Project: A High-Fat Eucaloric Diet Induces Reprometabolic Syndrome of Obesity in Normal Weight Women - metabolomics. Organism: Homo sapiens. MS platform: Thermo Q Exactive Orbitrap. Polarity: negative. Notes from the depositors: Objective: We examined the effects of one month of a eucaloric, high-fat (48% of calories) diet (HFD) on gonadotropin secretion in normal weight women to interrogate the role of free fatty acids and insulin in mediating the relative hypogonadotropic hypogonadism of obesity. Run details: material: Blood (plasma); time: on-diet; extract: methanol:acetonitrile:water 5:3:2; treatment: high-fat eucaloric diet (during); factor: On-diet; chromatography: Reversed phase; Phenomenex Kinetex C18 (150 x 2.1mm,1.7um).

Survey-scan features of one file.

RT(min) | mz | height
1.49 | 250.000 | 1.6e4
1.49 | 586.956 | 1.6e4
1.49 | 410.988 | 1.0e5
1.49 | 710.969 | 7.4e4
1.49 | 127.006 | 3.8e4
1.49 | 846.944 | 3.5e4
1.49 | 577.009 | 2.5e4
1.49 | 191.057 | 2.3e4
1.49 | 100.008 | 2.3e4
1.49 | 558.968 | 2.2e4
1.49 | 205.073 | 1.5e4
1.50 | 495.007 | 8.5e4
1.50 | 492.991 | 7.8e4
1.50 | 778.958 | 5.1e4
1.50 | 427.987 | 3.4e4
1.50 | 408.978 | 2.8e4
1.50 | 158.938 | 2.3e4
1.50 | 668.957 | 2.1e4
1.50 | 600.971 | 2.0e4
1.50 | 654.941 | 1.9e4
1.50 | 562.994 | 1.8e4
1.50 | 750.958 | 1.7e4
1.50 | 414.962 | 1.6e4
1.50 | 560.979 | 1.0e5
1.50 | 658.978 | 8.4e4
1.50 | 792.973 | 5.7e4
1.50 | 345.983 | 4.8e4
1.50 | 340.990 | 4.6e4
1.50 | 740.982 | 3.4e4
1.50 | 332.004 | 2.6e4
1.50 | 942.962 | 2.0e4
1.50 | 928.945 | 1.8e4
1.51 | 345.016 | 3.2e5
1.51 | 724.986 | 8.0e4
1.51 | 754.998 | 6.5e4
1.51 | 490.981 | 4.9e4
1.51 | 361.000 | 3.5e4
1.51 | 860.960 | 3.0e4
1.52 | 67.224 | 1.6e4
1.52 | 126.993 | 3.3e4
1.53 | 837.000 | 3.7e4
1.53 | 640.971 | 1.7e4
1.53 | 769.011 | 1.1e5
1.53 | 509.022 | 6.5e4
1.53 | 797.043 | 5.3e4
1.53 | 806.988 | 5.2e4
1.53 | 739.001 | 3.7e4
1.53 | 874.976 | 3.4e4
1.53 | 821.003 | 2.0e4
1.54 | 263.013 | 3.8e5
1.54 | 141.010 | 3.8e5
1.54 | 508.986 | 3.3e5
1.54 | 687.008 | 3.1e5
1.54 | 590.989 | 2.1e5
1.54 | 100.998 | 2.1e5
1.54 | 672.993 | 1.7e5
1.54 | 126.995 | 1.2e5
1.54 | 642.982 | 9.3e4
1.54 | 574.994 | 8.9e4
1.54 | 141.006 | 7.1e4
1.54 | 702.027 | 6.6e4
1.54 | 471.034 | 6.1e4
1.54 | 157.011 | 6.0e4
1.54 | 141.029 | 5.9e4
1.54 | 851.014 | 5.7e4
1.54 | 457.019 | 5.6e4
1.54 | 656.997 | 5.4e4
1.54 | 539.021 | 5.2e4
1.54 | 151.062 | 3.5e4
1.54 | 572.984 | 3.5e4
1.54 | 99.990 | 3.3e4
1.54 | 67.986 | 3.2e4
1.54 | 223.031 | 3.2e4
1.54 | 956.978 | 3.1e4
1.54 | 306.019 | 2.7e4
1.54 | 180.027 | 2.7e4
1.54 | 68.781 | 2.6e4
1.54 | 118.968 | 2.5e4
1.54 | 93.027 | 2.4e4
1.54 | 151.012 | 2.4e4
1.54 | 428.023 | 2.2e4
1.54 | 255.233 | 2.1e4
1.54 | 167.057 | 2.1e4
1.54 | 77.893 | 1.9e4
1.54 | 277.988 | 1.8e4
1.55 | 127.995 | 2.2e5
1.55 | 933.017 | 1.7e4
1.56 | 127.005 | 1.2e5
1.56 | 185.017 | 6.6e4
1.56 | 295.089 | 1.7e4
1.57 | 112.003 | 1.9e4
1.57 | 649.010 | 3.8e5
1.57 | 701.024 | 3.3e5
1.57 | 702.982 | 2.2e5
1.57 | 715.040 | 2.0e5
1.57 | 427.019 | 1.4e5
1.57 | 606.963 | 1.3e5
1.57 | 783.027 | 1.2e5
1.57 | 688.968 | 1.2e5
1.57 | 799.001 | 1.0e5
